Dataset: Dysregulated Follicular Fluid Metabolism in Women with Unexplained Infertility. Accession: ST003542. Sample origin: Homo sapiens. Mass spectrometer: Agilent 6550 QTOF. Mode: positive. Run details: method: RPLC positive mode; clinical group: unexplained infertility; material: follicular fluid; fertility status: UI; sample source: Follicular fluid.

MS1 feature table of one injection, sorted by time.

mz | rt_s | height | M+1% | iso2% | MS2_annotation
850.775 | 713 | 1.2e5 | 51 | 23 |
888.790 | 713 | 1.1e5 | 52 | - |
950.805 | 713 | 8.9e4 | 57 | - |
879.722 | 713 | 8.6e4 | 53 | - |
577.511 | 713 | 5.8e4 | 35 | 10 |
908.742 | 713 | 4.8e4 | 60 | - |
601.510 | 713 | 3.3e4 | 40 | - |
864.789 | 713 | 2.5e4 | 49 | 21 |
551.495 | 713 | 1.1e4 | 39 | - |
857.742 | 713 | 1.1e4 | - | - |
928.822 | 716 | 4.9e5 | 63 | - |
878.806 | 716 | 4.2e5 | 46 | 15 |
952.820 | 716 | 1.1e5 | 59 | - |
890.805 | 716 | 9.3e4 | 50 | - |
881.743 | 716 | 5.4e4 | 51 | 21 |
914.804 | 716 | 4.1e4 | 60 | - |
603.525 | 716 | 3.1e4 | 40 | 18 |
906.746 | 716 | 1.6e4 | - | - |
904.822 | 719 | 1.5e6 | 52 | 20 |
930.838 | 719 | 4.7e5 | 56 | - |
954.835 | 719 | 8.8e4 | 53 | - |
916.820 | 719 | 5.7e4 | 54 | - |
892.825 | 719 | 2.6e4 | - | - |
907.759 | 719 | 1.9e4 | - | - |
978.833 | 719 | 1.5e4 | 64 | - |
976.818 | 719 | 1.3e4 | 62 | - |
942.833 | 719 | 1.0e4 | 61 | - |
956.850 | 723 | 4.7e4 | 50 | - |
918.834 | 723 | 3.8e4 | 52 | 25 |
415.205 | 723 | 1.6e4 | 25 | - |
982.865 | 723 | 1.5e4 | 55 | - |
980.849 | 723 | 1.4e4 | 60 | - |
958.866 | 726 | 4.4e4 | 56 | - |
540.527 | 726 | 3.5e4 | 34 | 7 |
960.881 | 726 | 3.4e4 | 55 | 21 |
512.496 | 726 | 3.1e4 | 33 | - |
984.881 | 726 | 1.9e4 | 61 | - |
568.559 | 726 | 1.3e4 | 42 | - |
986.896 | 728 | 2.0e4 | 64 | - |
682.355 | 734 | 8.3e4 | 34 | 7 |
286.139 | 734 | 1.6e4 | 21 | - |
274.269 | 734 | 1.3e4 | - | - |
460.263 | 738 | 5.8e4 | 28 | - |
585.262 | 738 | 5.6e4 | 33 | 7 |
299.134 | 738 | 4.4e4 | - | - |
693.627 | 738 | 1.3e4 | - | - |
694.642 | 741 | 3.3e5 | - | - |
718.641 | 741 | 2.3e5 | 48 | 19 | CE 22:4, C49H80O2 [M+NH4]+
696.647 | 741 | 3.7e4 | 17 | - |
680.625 | 741 | 3.0e4 | 47 | 14 |
383.394 | 741 | 1.1e4 | 26 | - |
315.227 | 748 | 5.3e4 | 23 | - |
102.126 | 748 | 3.1e4 | - | - |
695.645 | 751 | 1.7e5 | - | - |
666.609 | 751 | 6.8e4 | 42 | - |
692.624 | 751 | 2.6e4 | - | - |
708.502 | 790 | 2.5e4 | - | - |
464.367 | 818 | 2.0e4 | 31 | - |
118.085 | 821 | 1.9e4 | - | - |
709.505 | 832 | 1.1e4 | - | - |
331.212 | 836 | 1.5e4 | 31 | - |
537.528 | 843 | 1.3e5 | 34 | - |
638.646 | 843 | 1.1e4 | - | - |
436.336 | 847 | 1.8e4 | - | - |
593.589 | 854 | 1.3e4 | 46 | - |
610.616 | 858 | 5.5e4 | - | - |
566.562 | 858 | 3.2e4 | - | - |
582.585 | 861 | 6.4e4 | - | - |
311.228 | 891 | 1.6e4 | - | - |
810.592 | 903 | 2.6e5 | - | - | C46H85NO8P+
806.560 | 903 | 1.4e5 | - | - | C46H81NO8P+
834.590 | 903 | 5.4e4 | 49 | - |
794.595 | 903 | 2.9e4 | 46 | - | C46H84NO7P [M+H]+
744.577 | 903 | 1.0e4 | - | - |
808.575 | 906 | 1.4e5 | 41 | - |
796.607 | 910 | 1.7e4 | 46 | - |
786.593 | 915 | 4.8e5 | 43 | - | PC 36:2, C44H84NO8P [M+H]+
434.268 | 915 | 1.3e4 | - | - |
811.595 | 918 | 1.2e5 | - | - |
836.605 | 918 | 3.4e4 | 44 | - |
812.607 | 922 | 1.5e5 | 40 | - | PC 38:3, C46H86NO8P [M+H]+
768.579 | 922 | 2.4e4 | 46 | - |
766.564 | 922 | 1.7e4 | - | - | C44H81NO7P+
742.565 | 922 | 1.1e4 | 48 | - |
770.594 | 926 | 1.1e4 | - | - |
782.561 | 929 | 3.7e5 | 44 | - |
788.604 | 933 | 1.1e5 | 30 | - |
807.563 | 933 | 6.5e4 | - | - |
784.576 | 938 | 3.3e5 | 43 | - |
814.618 | 938 | 2.9e4 | - | - |
758.562 | 946 | 6.5e5 | 46 | - | PC 34:2, C42H80NO8P [M+H]+
760.576 | 946 | 3.6e5 | 35 | 10 | PC 34:1, C42H82NO8P [M+H]+
734.559 | 949 | 2.1e4 | 43 | - |
756.544 | 952 | 1.3e4 | - | - |
127.097 | 964 | 1.0e4 | - | - |
565.559 | 976 | 8.9e4 | - | - |
611.619 | 976 | 2.3e4 | - | - |
583.588 | 976 | 2.3e4 | - | - |
596.598 | 976 | 1.1e4 | 41 | - |
338.337 | 1001 | 9.4e4 | 19 | 3 |
